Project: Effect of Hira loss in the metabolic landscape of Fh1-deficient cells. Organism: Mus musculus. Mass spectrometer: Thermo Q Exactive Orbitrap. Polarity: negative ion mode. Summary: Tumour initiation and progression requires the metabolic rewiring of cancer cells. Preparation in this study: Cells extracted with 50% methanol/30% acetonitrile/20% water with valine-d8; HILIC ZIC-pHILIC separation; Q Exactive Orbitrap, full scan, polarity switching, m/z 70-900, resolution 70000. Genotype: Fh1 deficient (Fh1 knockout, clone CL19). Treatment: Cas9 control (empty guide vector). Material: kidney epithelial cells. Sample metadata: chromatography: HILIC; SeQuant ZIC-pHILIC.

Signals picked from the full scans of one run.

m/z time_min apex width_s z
219.187 8.14 8.4e4 8 -
125.900 8.16 2.1e5 9 -
194.083 8.16 9.7e4 58 -
369.100 8.18 9.6e4 16 -
283.083 8.18 7.2e4 48 -
171.020 8.18 7.1e4 45 -
245.115 8.20 4.2e5 16 -
256.087 8.20 1.4e5 62 -
202.084 8.20 1.4e5 17 -
192.052 8.22 3.5e5 10 -
133.087 8.26 1.2e5 71 -
94.993 8.26 6.6e4 43 -
220.793 8.28 1.7e5 111 -
78.958 8.28 9.2e4 12 -
253.087 8.30 4.7e5 79 -
601.233 8.30 9.9e4 24 -
213.186 8.30 9.0e4 63 -
93.001 8.30 8.5e4 62 -
136.992 8.32 7.5e5 38 -
266.741 8.32 1.3e5 42 -
168.059 8.32 1.1e5 51 -
120.046 8.32 8.2e4 57 -
344.100 8.32 7.7e4 22 -
784.152 8.33 1.3e5 13 -
95.976 8.33 1.1e5 13 -
137.987 8.33 9.5e4 42 -
336.131 8.33 6.7e4 24 -
275.055 8.33 6.6e4 17 -
232.094 8.35 2.7e5 30 -
183.078 8.35 6.7e4 27 -
125.900 8.37 2.3e5 15 -
71.014 8.39 7.0e5 14 -
72.993 8.39 1.1e5 56 -
298.990 8.39 7.5e4 16 -
239.023 8.39 6.7e4 23 -
80.917 8.41 3.6e5 52 -
149.046 8.41 2.0e5 44 -
300.113 8.41 1.3e5 24 -
174.947 8.41 1.1e5 24 -
164.083 8.41 8.4e4 75 -
78.919 8.43 3.7e5 66 -
438.985 8.43 2.0e5 31 -
473.240 8.43 1.6e5 43 -
210.081 8.43 1.3e5 27 -
152.072 8.43 1.0e5 56 -
261.984 8.43 9.8e4 31 -
462.098 8.43 7.0e4 16 -
283.030 8.45 6.6e5 37 -
463.095 8.45 2.6e5 34 -
170.102 8.45 1.7e5 62 -
167.054 8.45 1.2e5 79 -
166.047 8.45 1.0e5 55 -
219.165 8.45 9.1e4 24 -
309.103 8.45 8.2e4 19 -
248.058 8.45 8.0e4 20 -
93.019 8.45 7.9e4 34 -
138.988 8.45 6.6e4 31 -
71.014 8.47 6.6e5 12 -
125.900 8.47 1.9e5 14 -
114.028 8.47 8.5e4 37 -
191.068 8.49 7.3e5 15 1
273.121 8.49 4.8e5 15 1
296.115 8.49 2.1e5 67 -
249.150 8.49 1.4e5 123 -
541.072 8.49 1.1e5 32 -
353.110 8.49 1.1e5 45 -
379.126 8.49 8.0e4 24 -
145.062 8.49 7.5e4 24 -
262.145 8.49 7.4e4 56 -
401.077 8.49 6.8e4 24 -
80.965 8.51 3.6e5 78 -
319.071 8.51 1.3e5 27 -
99.045 8.51 1.1e5 61 -
126.905 8.51 8.9e4 77 -
189.132 8.51 8.0e4 59 -
252.925 8.51 7.8e4 27 -
230.076 8.51 7.2e4 38 -
390.145 8.53 4.5e5 42 1
74.024 8.53 2.3e5 7 -
222.792 8.53 2.1e5 118 -
293.011 8.53 1.6e5 17 -
117.056 8.53 8.8e4 60 -
169.066 8.53 7.0e4 52 -
383.118 8.53 6.8e4 22 -
178.072 8.53 6.6e4 29 -
147.030 8.57 8.3e5 49 -
74.024 8.57 4.8e5 3 -
393.134 8.57 2.9e5 12 -
224.093 8.57 1.4e5 77 -
427.127 8.57 8.9e4 24 -
330.124 8.57 8.7e4 27 -
257.104 8.57 6.9e4 38 -
171.078 8.57 6.9e4 52 -
187.025 8.57 6.6e4 33 -
418.173 8.59 3.4e5 43 -
461.161 8.59 1.5e5 23 -
446.086 8.59 1.0e5 9 -
326.125 8.59 1.0e5 47 -
444.200 8.59 9.1e4 6 -
294.014 8.59 8.8e4 9 -
